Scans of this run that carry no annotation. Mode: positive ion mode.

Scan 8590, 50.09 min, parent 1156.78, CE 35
365.267 = 23, 465.514 = 19, 588.205 = 47, 707.251 = 30, 741.333 = 25, 792.673 = 43, 863.273 = 79, 877.540 = 83, 1111.662 = 28, 1114.623 = 94, 1122.298 = 100, 1139.698 = 31

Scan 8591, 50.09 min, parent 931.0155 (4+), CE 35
857.626 = 9, 864.763 = 5, 873.633 = 7, 876.720 = 10, 902.007 = 100, 994.133 = 13, 1094.550 = 28, 1164.588 = 56, 1202.293 = 9, 1229.261 = 10, 1285.871 = 6, 1314.742 = 5, 1908.447 = 17, 1945.404 = 17, 1953.756 = 5, 1963.757 = 5, 1970.969 = 37, 1973.374 = 5, 1978.082 = 21, 1980.794 = 10, 1987.141 = 15, 1996.603 = 6

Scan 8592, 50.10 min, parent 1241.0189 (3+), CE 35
898.754 = 15, 1002.719 = 12, 1066.555 = 15, 1094.632 = 21, 1130.954 = 40, 1131.671 = 41, 1151.758 = 31, 1164.113 = 17, 1164.753 = 27, 1184.643 = 23, 1202.291 = 41, 1285.948 = 62, 1314.363 = 43, 1412.260 = 27, 1412.924 = 28, 1460.972 = 33, 1461.843 = 17, 1490.751 = 74, 1641.323 = 100, 1945.348 = 13, 1985.548 = 12, 1994.098 = 27

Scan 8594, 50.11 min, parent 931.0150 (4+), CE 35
857.483 = 8, 859.320 = 9, 873.620 = 8, 876.486 = 13, 901.811 = 100, 994.010 = 15, 1066.766 = 10, 1094.481 = 32, 1131.191 = 12, 1164.393 = 59, 1229.362 = 9, 1285.766 = 8, 1314.414 = 9, 1878.548 = 15, 1889.960 = 8, 1932.289 = 10, 1947.367 = 8, 1953.711 = 8, 1966.090 = 10, 1979.226 = 22, 1985.643 = 17, 1988.479 = 39

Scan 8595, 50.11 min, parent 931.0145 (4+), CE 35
857.528 = 8, 873.502 = 13, 876.531 = 10, 901.708 = 100, 994.080 = 10, 1094.367 = 37, 1131.211 = 10, 1151.812 = 9, 1164.373 = 59, 1229.310 = 9, 1285.664 = 11, 1314.242 = 8, 1919.601 = 9, 1952.843 = 11, 1969.123 = 8, 1971.723 = 9, 1976.765 = 16, 1977.608 = 40, 1984.869 = 12, 1988.792 = 18, 1994.779 = 19, 1998.164 = 14

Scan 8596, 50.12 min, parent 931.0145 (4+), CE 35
857.618 = 6, 873.843 = 5, 876.735 = 9, 901.413 = 6, 902.019 = 100, 994.187 = 13, 1002.763 = 4, 1094.600 = 34, 1131.182 = 14, 1164.588 = 64, 1202.227 = 7, 1229.400 = 7, 1286.294 = 10, 1314.579 = 12, 1939.694 = 4, 1948.007 = 11, 1966.640 = 9, 1974.289 = 5, 1994.030 = 9, 1995.606 = 5, 1997.910 = 4, 1999.026 = 24

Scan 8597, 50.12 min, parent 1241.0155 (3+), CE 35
898.625 = 22, 921.255 = 17, 1066.754 = 17, 1094.697 = 28, 1131.272 = 100, 1151.772 = 35, 1164.450 = 37, 1184.599 = 15, 1202.241 = 55, 1264.846 = 14, 1285.907 = 79, 1314.464 = 46, 1412.415 = 56, 1460.933 = 31, 1490.255 = 24, 1490.887 = 36, 1519.408 = 15, 1641.258 = 83, 1905.372 = 25, 1915.245 = 15, 1994.028 = 16, 1995.587 = 67

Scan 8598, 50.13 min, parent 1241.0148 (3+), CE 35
898.625 = 16, 1066.510 = 23, 1094.703 = 37, 1131.153 = 100, 1151.761 = 36, 1164.368 = 42, 1184.446 = 20, 1202.048 = 45, 1264.983 = 14, 1285.651 = 74, 1286.261 = 13, 1314.156 = 42, 1412.363 = 49, 1460.999 = 37, 1490.469 = 66, 1518.945 = 22, 1589.985 = 13, 1641.131 = 92, 1905.860 = 13, 1963.747 = 37, 1966.661 = 25, 1993.918 = 14

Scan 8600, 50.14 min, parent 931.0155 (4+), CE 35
857.607 = 10, 859.479 = 5, 876.846 = 5, 894.833 = 5, 901.912 = 100, 994.144 = 9, 1066.763 = 7, 1094.574 = 30, 1131.340 = 13, 1164.581 = 54, 1202.151 = 10, 1229.142 = 8, 1285.575 = 5, 1314.447 = 9, 1879.206 = 6, 1938.091 = 9, 1959.669 = 5, 1965.617 = 11, 1973.617 = 19, 1984.393 = 14, 1986.480 = 8, 1995.681 = 6

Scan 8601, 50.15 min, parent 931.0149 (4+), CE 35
873.572 = 6, 876.466 = 12, 901.817 = 100, 942.095 = 6, 993.898 = 10, 1066.802 = 6, 1094.522 = 31, 1131.167 = 8, 1164.345 = 43, 1202.052 = 11, 1285.575 = 11, 1314.226 = 9, 1808.148 = 7, 1913.063 = 9, 1933.964 = 6, 1939.767 = 9, 1941.628 = 52, 1962.090 = 14, 1970.113 = 22, 1979.341 = 10, 1981.835 = 6, 1991.721 = 8

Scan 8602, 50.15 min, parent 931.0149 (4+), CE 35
857.679 = 10, 859.387 = 6, 873.683 = 8, 876.601 = 8, 894.834 = 3, 901.932 = 100, 903.010 = 5, 941.920 = 3, 994.271 = 8, 1002.486 = 3, 1066.750 = 5, 1094.590 = 25, 1131.203 = 9, 1164.584 = 49, 1202.230 = 6, 1229.343 = 9, 1285.898 = 10, 1314.318 = 11, 1942.093 = 4, 1949.217 = 5, 1974.004 = 6, 1996.132 = 10

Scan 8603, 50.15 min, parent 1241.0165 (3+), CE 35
898.666 = 20, 921.211 = 14, 1002.749 = 15, 1066.634 = 25, 1094.714 = 31, 1131.246 = 100, 1151.734 = 41, 1164.514 = 54, 1184.602 = 19, 1202.154 = 45, 1285.924 = 82, 1314.113 = 22, 1314.796 = 30, 1412.452 = 60, 1460.905 = 38, 1461.937 = 13, 1490.283 = 23, 1490.974 = 36, 1519.131 = 20, 1641.259 = 81, 1924.659 = 15, 1996.756 = 68

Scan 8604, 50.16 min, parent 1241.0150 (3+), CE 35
898.673 = 14, 1002.713 = 18, 1066.669 = 16, 1094.575 = 26, 1131.166 = 100, 1151.803 = 47, 1164.391 = 36, 1184.454 = 27, 1202.160 = 44, 1264.771 = 16, 1285.824 = 81, 1314.329 = 50, 1412.286 = 47, 1461.045 = 40, 1490.431 = 61, 1518.938 = 17, 1590.099 = 12, 1641.042 = 64, 1843.929 = 28, 1887.026 = 12, 1979.372 = 12, 1996.619 = 13

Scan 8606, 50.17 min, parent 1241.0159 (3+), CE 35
898.765 = 15, 1066.622 = 29, 1094.627 = 26, 1131.168 = 100, 1151.743 = 49, 1164.364 = 46, 1184.603 = 17, 1202.096 = 37, 1264.876 = 15, 1285.741 = 79, 1314.219 = 32, 1412.383 = 45, 1460.904 = 41, 1490.532 = 62, 1519.014 = 15, 1640.944 = 50, 1641.585 = 23, 1843.272 = 16, 1941.989 = 21, 1959.409 = 16, 1983.768 = 24, 1989.942 = 32

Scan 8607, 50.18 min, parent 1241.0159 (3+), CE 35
898.677 = 22, 1066.919 = 35, 1094.673 = 32, 1131.054 = 49, 1131.790 = 59, 1151.873 = 38, 1164.781 = 36, 1184.620 = 21, 1202.253 = 69, 1220.554 = 17, 1285.583 = 41, 1286.260 = 64, 1314.134 = 19, 1314.788 = 57, 1412.523 = 49, 1460.922 = 37, 1462.000 = 20, 1490.345 = 30, 1491.041 = 66, 1519.346 = 20, 1641.240 = 100, 1641.986 = 22

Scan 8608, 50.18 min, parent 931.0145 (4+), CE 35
820.155 = 4, 857.561 = 6, 859.489 = 5, 873.655 = 5, 876.573 = 10, 902.047 = 100, 994.016 = 7, 994.676 = 6, 1002.813 = 5, 1066.853 = 7, 1094.682 = 24, 1095.590 = 5, 1131.570 = 11, 1164.128 = 5, 1164.759 = 55, 1202.448 = 8, 1229.381 = 8, 1286.305 = 7, 1314.292 = 8, 1315.110 = 4, 1987.369 = 24, 1995.973 = 5

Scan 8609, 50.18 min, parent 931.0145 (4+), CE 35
1817.306 = 41, 1861.271 = 39, 1882.476 = 19, 1917.065 = 26, 1924.158 = 21, 1946.465 = 32, 1955.712 = 18, 1958.142 = 20, 1963.924 = 36, 1965.863 = 95, 1966.861 = 32, 1969.191 = 18, 1973.280 = 50, 1980.590 = 100, 1986.057 = 16, 1987.902 = 22, 1989.569 = 21, 1992.995 = 17, 1994.115 = 53, 1995.467 = 26, 1998.006 = 36, 1998.984 = 57

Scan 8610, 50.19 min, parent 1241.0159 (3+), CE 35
1066.893 = 26, 1094.824 = 35, 1131.429 = 87, 1132.148 = 46, 1151.781 = 37, 1152.794 = 23, 1164.905 = 62, 1184.925 = 31, 1202.609 = 76, 1286.058 = 78, 1286.809 = 39, 1314.594 = 35, 1315.479 = 31, 1412.676 = 37, 1413.380 = 31, 1460.861 = 29, 1461.940 = 26, 1490.760 = 41, 1491.522 = 46, 1641.641 = 100, 1642.512 = 21, 1888.455 = 37

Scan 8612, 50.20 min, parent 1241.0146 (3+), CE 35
898.660 = 24, 1066.553 = 19, 1094.680 = 35, 1131.085 = 58, 1131.728 = 77, 1151.784 = 54, 1164.688 = 68, 1184.701 = 32, 1202.427 = 69, 1285.637 = 44, 1286.303 = 88, 1314.149 = 34, 1314.945 = 49, 1412.599 = 63, 1460.965 = 45, 1461.995 = 18, 1490.725 = 71, 1491.512 = 21, 1519.425 = 28, 1640.942 = 38, 1641.660 = 100, 1940.287 = 19

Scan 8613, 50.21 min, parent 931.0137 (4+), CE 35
857.641 = 12, 859.753 = 5, 873.670 = 7, 876.800 = 13, 902.086 = 100, 994.184 = 9, 1002.601 = 5, 1066.750 = 8, 1094.686 = 32, 1131.364 = 14, 1151.761 = 5, 1164.707 = 57, 1202.407 = 11, 1229.441 = 13, 1285.982 = 12, 1314.121 = 6, 1314.829 = 9, 1962.683 = 4, 1965.703 = 9, 1969.912 = 22, 1977.307 = 9, 1991.371 = 5

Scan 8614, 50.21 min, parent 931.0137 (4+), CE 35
1803.988 = 8, 1859.453 = 29, 1865.320 = 16, 1886.432 = 76, 1907.493 = 9, 1917.046 = 9, 1920.781 = 9, 1941.394 = 10, 1942.390 = 14, 1943.914 = 8, 1952.694 = 36, 1954.955 = 11, 1961.088 = 32, 1966.910 = 34, 1979.571 = 12, 1984.272 = 100, 1986.756 = 15, 1987.724 = 25, 1988.648 = 29, 1995.503 = 25, 1996.629 = 12, 1998.780 = 12

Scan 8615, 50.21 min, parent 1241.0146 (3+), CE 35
1066.971 = 21, 1094.711 = 27, 1131.398 = 89, 1132.093 = 32, 1151.813 = 32, 1152.803 = 23, 1164.733 = 37, 1184.980 = 23, 1202.612 = 66, 1286.053 = 59, 1286.826 = 51, 1314.603 = 27, 1315.330 = 35, 1412.579 = 41, 1413.403 = 28, 1460.913 = 26, 1491.055 = 78, 1519.620 = 25, 1641.369 = 38, 1642.032 = 72, 1935.190 = 59, 1975.951 = 100

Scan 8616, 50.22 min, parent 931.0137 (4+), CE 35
548.166 = 3, 857.834 = 6, 873.936 = 4, 876.973 = 8, 902.248 = 100, 994.562 = 9, 1002.906 = 4, 1066.862 = 5, 1094.808 = 31, 1131.372 = 5, 1131.986 = 5, 1164.922 = 50, 1202.390 = 4, 1229.502 = 7, 1230.313 = 5, 1286.225 = 9, 1314.452 = 6, 1315.178 = 7, 1940.484 = 8, 1941.418 = 4, 1949.809 = 9, 1980.164 = 21

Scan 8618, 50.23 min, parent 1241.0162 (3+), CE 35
898.638 = 26, 1066.732 = 33, 1094.759 = 33, 1131.074 = 63, 1131.772 = 86, 1151.774 = 51, 1164.634 = 62, 1184.678 = 30, 1202.548 = 52, 1285.595 = 47, 1286.333 = 94, 1314.164 = 29, 1314.902 = 59, 1412.820 = 71, 1460.898 = 42, 1461.961 = 31, 1490.769 = 94, 1491.486 = 27, 1641.249 = 100, 1641.967 = 51, 1921.690 = 25, 1987.810 = 64

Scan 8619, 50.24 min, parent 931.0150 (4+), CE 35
820.093 = 4, 857.740 = 10, 859.540 = 5, 873.709 = 6, 876.687 = 10, 902.002 = 100, 902.847 = 8, 994.269 = 15, 1002.641 = 4, 1066.746 = 6, 1094.682 = 26, 1131.674 = 9, 1164.764 = 52, 1202.327 = 8, 1229.346 = 9, 1285.855 = 8, 1286.661 = 5, 1314.429 = 7, 1315.241 = 4, 1963.765 = 4, 1994.455 = 5, 1999.183 = 12

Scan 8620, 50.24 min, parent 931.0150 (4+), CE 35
1856.064 = 58, 1863.931 = 29, 1886.611 = 21, 1907.339 = 21, 1923.153 = 59, 1929.619 = 95, 1945.160 = 73, 1945.987 = 29, 1949.622 = 87, 1953.032 = 28, 1955.398 = 31, 1963.441 = 21, 1969.184 = 32, 1975.710 = 87, 1982.262 = 25, 1988.326 = 34, 1989.316 = 34, 1991.266 = 23, 1992.089 = 100, 1994.185 = 34, 1995.089 = 65, 1997.427 = 67

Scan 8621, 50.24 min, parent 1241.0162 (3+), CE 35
1131.466 = 100, 1132.277 = 42, 1151.760 = 36, 1152.854 = 25, 1164.902 = 61, 1184.963 = 25, 1202.293 = 25, 1202.962 = 37, 1285.663 = 24, 1286.500 = 83, 1314.565 = 33, 1315.330 = 34, 1412.553 = 38, 1413.216 = 32, 1461.000 = 24, 1462.002 = 38, 1490.628 = 38, 1491.308 = 56, 1641.512 = 41, 1642.129 = 79, 1968.633 = 32, 1990.387 = 27

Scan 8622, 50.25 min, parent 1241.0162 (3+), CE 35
1130.957 = 11, 1856.903 = 9, 1898.516 = 23, 1913.022 = 25, 1928.891 = 23, 1929.600 = 11, 1934.506 = 24, 1936.208 = 26, 1941.846 = 47, 1950.505 = 39, 1954.791 = 21, 1957.224 = 9, 1964.039 = 13, 1968.297 = 100, 1970.478 = 18, 1976.773 = 9, 1986.973 = 47, 1989.924 = 13, 1994.730 = 69, 1995.376 = 50, 1996.747 = 18, 1997.726 = 15

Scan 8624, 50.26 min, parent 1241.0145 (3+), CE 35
1640.956 = 11, 1892.960 = 31, 1894.481 = 22, 1902.963 = 6, 1920.792 = 13, 1929.509 = 8, 1931.560 = 16, 1933.332 = 20, 1940.756 = 9, 1954.377 = 100, 1965.466 = 15, 1966.892 = 17, 1970.145 = 14, 1971.991 = 12, 1973.093 = 10, 1976.847 = 8, 1977.891 = 38, 1980.760 = 20, 1983.821 = 8, 1987.242 = 37, 1994.862 = 31, 1996.488 = 25

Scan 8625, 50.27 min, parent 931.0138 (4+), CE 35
857.596 = 6, 859.619 = 5, 873.975 = 6, 876.721 = 8, 902.214 = 100, 994.384 = 10, 1003.182 = 5, 1094.310 = 5, 1094.919 = 27, 1131.281 = 8, 1132.032 = 7, 1164.886 = 65, 1202.583 = 7, 1229.565 = 7, 1285.965 = 7, 1314.807 = 9, 1946.327 = 5, 1956.894 = 4, 1982.361 = 11, 1984.679 = 5, 1986.773 = 18, 1996.246 = 15

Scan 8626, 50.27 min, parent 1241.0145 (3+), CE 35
898.599 = 17, 1067.146 = 21, 1094.870 = 21, 1131.767 = 84, 1132.755 = 20, 1151.742 = 23, 1152.771 = 21, 1165.275 = 50, 1185.114 = 22, 1202.831 = 54, 1286.050 = 29, 1286.726 = 50, 1287.353 = 21, 1314.980 = 46, 1315.834 = 19, 1413.025 = 34, 1413.870 = 23, 1460.911 = 17, 1462.006 = 24, 1491.491 = 66, 1642.266 = 100, 1928.887 = 15

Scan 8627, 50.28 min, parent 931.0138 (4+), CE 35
874.173 = 10, 877.333 = 9, 902.523 = 100, 903.559 = 11, 994.687 = 14, 1067.914 = 9, 1095.248 = 41, 1131.974 = 12, 1132.722 = 8, 1165.346 = 70, 1203.012 = 8, 1230.254 = 11, 1286.786 = 12, 1315.358 = 7, 1848.434 = 10, 1920.844 = 20, 1945.539 = 6, 1960.978 = 7, 1965.921 = 27, 1975.391 = 12, 1981.711 = 9, 1997.286 = 9

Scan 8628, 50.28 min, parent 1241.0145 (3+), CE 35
1068.189 = 19, 1095.735 = 21, 1132.012 = 46, 1132.899 = 71, 1152.797 = 32, 1165.700 = 59, 1185.763 = 18, 1203.372 = 72, 1286.427 = 30, 1287.437 = 78, 1314.999 = 21, 1315.872 = 46, 1414.035 = 44, 1461.931 = 23, 1491.711 = 36, 1492.316 = 39, 1642.802 = 100, 1643.488 = 27, 1904.803 = 25, 1943.317 = 17, 1976.654 = 19, 1978.765 = 40

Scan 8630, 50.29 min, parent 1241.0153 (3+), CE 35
1817.982 = 6, 1895.302 = 5, 1921.882 = 100, 1926.654 = 5, 1942.936 = 5, 1945.850 = 5, 1950.369 = 22, 1957.332 = 6, 1959.855 = 15, 1963.820 = 23, 1964.886 = 5, 1965.930 = 12, 1970.607 = 6, 1972.361 = 8, 1976.589 = 9, 1977.666 = 12, 1983.022 = 36, 1988.021 = 29, 1989.049 = 12, 1992.225 = 10, 1995.762 = 5, 1999.053 = 11

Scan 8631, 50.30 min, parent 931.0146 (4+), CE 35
857.658 = 8, 859.673 = 5, 874.029 = 7, 876.761 = 9, 902.216 = 100, 994.421 = 9, 1002.838 = 5, 1066.862 = 5, 1094.844 = 22, 1131.584 = 8, 1164.849 = 62, 1202.915 = 8, 1229.504 = 8, 1230.267 = 4, 1286.325 = 9, 1314.651 = 7, 1315.349 = 5, 1873.152 = 13, 1951.089 = 5, 1965.674 = 9, 1977.879 = 8, 1978.741 = 6

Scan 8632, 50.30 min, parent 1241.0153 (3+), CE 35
1067.252 = 44, 1131.490 = 96, 1132.163 = 89, 1132.809 = 41, 1151.763 = 37, 1152.814 = 45, 1165.281 = 67, 1185.232 = 42, 1202.924 = 100, 1286.031 = 49, 1286.709 = 78, 1287.438 = 32, 1314.529 = 30, 1315.312 = 62, 1413.016 = 45, 1413.903 = 40, 1461.071 = 28, 1461.990 = 44, 1491.243 = 80, 1491.990 = 71, 1641.863 = 84, 1642.581 = 95

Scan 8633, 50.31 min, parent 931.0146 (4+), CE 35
858.144 = 14, 874.419 = 6, 877.353 = 6, 902.495 = 100, 994.938 = 11, 1067.501 = 6, 1095.457 = 20, 1131.837 = 11, 1165.269 = 51, 1203.013 = 8, 1230.840 = 7, 1286.876 = 9, 1314.798 = 7, 1862.753 = 6, 1866.309 = 9, 1925.287 = 17, 1948.629 = 23, 1949.583 = 7, 1952.751 = 12, 1984.148 = 9, 1996.977 = 8, 1998.888 = 6

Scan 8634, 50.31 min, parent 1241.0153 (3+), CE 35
1131.372 = 11, 1132.066 = 16, 1132.771 = 37, 1152.804 = 13, 1165.658 = 36, 1185.591 = 11, 1203.361 = 31, 1286.517 = 12, 1287.420 = 36, 1315.994 = 23, 1413.265 = 13, 1414.096 = 15, 1491.782 = 12, 1492.502 = 25, 1642.280 = 19, 1643.167 = 27, 1924.819 = 17, 1945.938 = 29, 1954.058 = 16, 1979.974 = 38, 1994.684 = 21, 1997.250 = 100

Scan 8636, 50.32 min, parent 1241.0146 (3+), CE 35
1094.849 = 16, 1131.562 = 37, 1132.356 = 55, 1151.723 = 21, 1152.810 = 26, 1165.271 = 55, 1185.306 = 26, 1202.909 = 63, 1286.468 = 46, 1287.142 = 39, 1315.383 = 40, 1413.027 = 36, 1413.980 = 28, 1461.911 = 27, 1491.341 = 23, 1491.980 = 49, 1520.192 = 17, 1642.548 = 100, 1889.016 = 14, 1962.645 = 36, 1966.497 = 23, 1980.793 = 18

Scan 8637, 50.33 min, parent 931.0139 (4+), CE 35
874.269 = 8, 877.192 = 8, 902.542 = 100, 994.588 = 13, 1003.117 = 7, 1095.118 = 23, 1132.467 = 8, 1165.310 = 62, 1229.847 = 9, 1230.707 = 6, 1286.390 = 9, 1314.975 = 7, 1923.439 = 13, 1943.640 = 10, 1944.521 = 7, 1966.695 = 7, 1972.377 = 10, 1973.834 = 20, 1975.676 = 7, 1986.244 = 6, 1986.955 = 7, 1994.528 = 8

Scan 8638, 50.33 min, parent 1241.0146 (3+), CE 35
1131.910 = 76, 1132.743 = 74, 1152.836 = 23, 1165.624 = 47, 1185.806 = 32, 1203.372 = 54, 1286.534 = 35, 1287.407 = 84, 1315.586 = 24, 1413.492 = 35, 1414.407 = 34, 1492.182 = 79, 1642.332 = 28, 1643.162 = 100, 1912.279 = 60, 1938.176 = 36, 1949.324 = 35, 1951.508 = 33, 1980.857 = 50, 1985.462 = 62, 1987.584 = 49, 1996.312 = 64

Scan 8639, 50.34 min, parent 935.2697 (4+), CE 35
1789.281 = 9, 1864.896 = 17, 1871.914 = 9, 1901.580 = 8, 1917.771 = 7, 1943.261 = 7, 1952.521 = 9, 1956.422 = 13, 1958.010 = 11, 1965.210 = 8, 1972.980 = 10, 1975.316 = 9, 1978.795 = 74, 1980.890 = 9, 1982.806 = 41, 1984.904 = 48, 1990.894 = 29, 1992.641 = 11, 1994.650 = 9, 1996.335 = 100, 1998.774 = 17, 1999.529 = 20

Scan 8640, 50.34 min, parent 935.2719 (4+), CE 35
1921.410 = 14, 1923.678 = 12, 1935.312 = 40, 1936.047 = 15, 1942.734 = 11, 1951.203 = 26, 1951.960 = 24, 1954.279 = 28, 1957.308 = 16, 1960.315 = 62, 1962.373 = 37, 1969.278 = 41, 1971.381 = 24, 1975.597 = 100, 1977.458 = 89, 1984.914 = 19, 1985.704 = 92, 1991.789 = 13, 1995.959 = 37, 1997.158 = 93, 1998.644 = 80, 1999.706 = 24

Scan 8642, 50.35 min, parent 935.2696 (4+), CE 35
905.876 = 32, 1100.082 = 25, 1577.522 = 22, 1820.402 = 21, 1852.269 = 31, 1856.219 = 19, 1862.860 = 87, 1900.365 = 23, 1921.107 = 33, 1922.558 = 40, 1958.733 = 100, 1964.548 = 64, 1965.603 = 72, 1969.010 = 23, 1980.594 = 24, 1981.591 = 39, 1989.591 = 30, 1992.081 = 27, 1994.304 = 36, 1996.585 = 74, 1998.741 = 21, 1999.558 = 52

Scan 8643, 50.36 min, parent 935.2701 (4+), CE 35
1799.048 = 9, 1809.697 = 7, 1889.606 = 15, 1895.191 = 28, 1910.459 = 38, 1932.334 = 20, 1936.546 = 100, 1939.976 = 12, 1947.839 = 8, 1949.362 = 7, 1965.036 = 9, 1968.977 = 9, 1971.656 = 14, 1974.799 = 17, 1980.755 = 67, 1984.921 = 23, 1985.791 = 8, 1988.219 = 27, 1993.817 = 10, 1995.750 = 41, 1996.470 = 82, 1999.309 = 27

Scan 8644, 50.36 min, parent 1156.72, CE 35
526.228 = 43, 969.595 = 50, 973.036 = 62, 1038.852 = 100, 1138.505 = 65

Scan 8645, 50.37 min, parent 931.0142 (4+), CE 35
858.578 = 11, 902.767 = 100, 1095.586 = 22, 1165.726 = 62, 1230.534 = 14, 1841.578 = 9, 1867.232 = 16, 1888.299 = 13, 1925.179 = 24, 1952.516 = 47, 1960.708 = 9, 1961.450 = 40, 1965.680 = 63, 1968.001 = 17, 1983.613 = 22, 1986.451 = 10, 1987.539 = 17, 1989.194 = 11, 1990.057 = 13, 1991.205 = 19, 1998.131 = 22, 1999.817 = 16

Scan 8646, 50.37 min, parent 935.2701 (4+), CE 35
1887.884 = 8, 1897.432 = 100, 1912.078 = 7, 1915.244 = 7, 1927.501 = 6, 1941.884 = 18, 1946.416 = 6, 1947.736 = 15, 1948.679 = 9, 1952.739 = 8, 1957.376 = 6, 1959.835 = 21, 1966.394 = 36, 1969.432 = 8, 1972.700 = 42, 1975.809 = 13, 1980.041 = 20, 1981.482 = 20, 1983.425 = 31, 1987.807 = 40, 1991.274 = 21, 1999.440 = 73

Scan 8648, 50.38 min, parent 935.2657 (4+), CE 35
1846.232 = 27, 1900.291 = 14, 1927.394 = 13, 1928.897 = 20, 1937.044 = 13, 1947.687 = 12, 1952.267 = 18, 1963.902 = 42, 1968.876 = 14, 1970.416 = 24, 1972.152 = 25, 1974.922 = 100, 1982.450 = 10, 1984.100 = 11, 1986.296 = 21, 1987.092 = 20, 1989.078 = 22, 1990.527 = 12, 1995.027 = 17, 1996.850 = 38, 1998.314 = 47, 1999.444 = 50

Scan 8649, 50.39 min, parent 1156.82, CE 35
813.662 = 31, 977.733 = 22, 996.855 = 85, 1008.729 = 34, 1073.307 = 32, 1109.743 = 100

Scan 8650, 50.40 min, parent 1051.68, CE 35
552.523 = 41, 578.549 = 25, 590.740 = 28, 772.267 = 25, 959.064 = 40, 969.573 = 100

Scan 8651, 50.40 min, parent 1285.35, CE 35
545.477 = 22, 737.000 = 24, 768.675 = 21, 890.137 = 14, 978.635 = 23, 1032.215 = 21, 1054.616 = 27, 1122.492 = 38, 1144.602 = 13, 1146.999 = 55, 1153.263 = 21, 1170.815 = 18, 1225.894 = 19, 1230.358 = 60, 1236.679 = 24, 1237.803 = 19, 1238.611 = 26, 1240.395 = 33, 1255.657 = 20, 1258.868 = 100, 1267.108 = 16, 1271.080 = 32

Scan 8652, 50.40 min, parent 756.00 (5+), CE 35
721.818 = 42, 844.551 = 7, 902.046 = 100, 915.416 = 7, 1824.995 = 11, 1850.298 = 9, 1915.846 = 12, 1925.684 = 27, 1943.323 = 7, 1955.191 = 11, 1972.732 = 20, 1974.563 = 10, 1975.810 = 10, 1977.847 = 25, 1978.969 = 13, 1984.312 = 7, 1987.710 = 12, 1989.805 = 13, 1991.880 = 9, 1993.266 = 7, 1996.111 = 44, 1998.845 = 27

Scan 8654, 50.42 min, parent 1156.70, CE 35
628.224 = 31, 731.119 = 21, 1071.611 = 94, 1102.525 = 17, 1133.139 = 100, 1139.320 = 73, 1141.558 = 66, 1143.526 = 93, 1144.939 = 27

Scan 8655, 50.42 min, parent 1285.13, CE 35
549.273 = 47, 783.755 = 35, 787.408 = 53, 823.693 = 28, 826.612 = 35, 890.738 = 20, 898.678 = 20, 899.730 = 34, 923.579 = 54, 971.487 = 73, 1072.817 = 36, 1095.806 = 40, 1097.130 = 29, 1097.968 = 44, 1152.746 = 27, 1179.464 = 24, 1196.265 = 100, 1201.376 = 21, 1220.019 = 23, 1238.781 = 86, 1256.326 = 16, 1263.101 = 32

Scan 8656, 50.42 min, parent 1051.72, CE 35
304.193 = 41, 475.279 = 37, 789.544 = 25, 792.708 = 18, 805.784 = 49, 825.958 = 46, 884.627 = 41, 915.588 = 82, 920.744 = 95, 937.639 = 28, 976.234 = 100, 979.520 = 28

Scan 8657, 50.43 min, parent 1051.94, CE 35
393.105 = 36, 395.984 = 9, 524.089 = 11, 695.739 = 54, 834.364 = 56, 875.942 = 48, 890.032 = 24, 938.705 = 25, 940.215 = 20, 945.901 = 100, 988.063 = 20, 990.794 = 51, 1008.904 = 17, 1014.389 = 94, 1022.883 = 79, 1024.838 = 78, 1033.560 = 61

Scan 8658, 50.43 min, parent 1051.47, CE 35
669.436 = 69, 866.941 = 33, 944.585 = 62, 955.907 = 100, 1004.666 = 62, 1021.573 = 96

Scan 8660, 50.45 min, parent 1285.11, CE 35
714.512 = 10, 730.436 = 7, 783.531 = 7, 833.657 = 13, 892.337 = 11, 899.026 = 6, 954.896 = 15, 989.461 = 11, 1058.778 = 9, 1100.463 = 9, 1151.489 = 21, 1201.043 = 12, 1211.713 = 100, 1221.220 = 33, 1231.284 = 6, 1242.173 = 30, 1245.267 = 62, 1256.564 = 9, 1258.198 = 27, 1261.775 = 9, 1264.236 = 41, 1265.723 = 8

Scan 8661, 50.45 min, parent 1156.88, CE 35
486.361 = 87, 742.392 = 48, 792.340 = 27, 898.393 = 100, 928.924 = 15, 1097.925 = 74

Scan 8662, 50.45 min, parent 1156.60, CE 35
825.555 = 9, 984.533 = 10, 1056.849 = 12, 1112.060 = 12, 1118.291 = 21, 1130.234 = 100

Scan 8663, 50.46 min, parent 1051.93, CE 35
627.022 = 22, 707.316 = 20, 714.122 = 53, 722.010 = 22, 742.702 = 12, 779.634 = 45, 782.302 = 19, 843.779 = 35, 876.201 = 33, 888.619 = 9, 899.054 = 23, 904.515 = 22, 914.044 = 39, 980.747 = 48, 983.715 = 93, 987.254 = 100, 1034.465 = 25

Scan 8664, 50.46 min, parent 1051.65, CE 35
825.805 = 6, 853.102 = 8, 883.621 = 25, 906.609 = 23, 910.285 = 6, 990.815 = 6, 1000.542 = 24, 1018.182 = 100

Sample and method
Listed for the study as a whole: food metagenome, blank sample
Instrument: LTQ-FT (Thermo Fisher Scientific)
Sample: organism: food metagenome; food: Liquid milk
Data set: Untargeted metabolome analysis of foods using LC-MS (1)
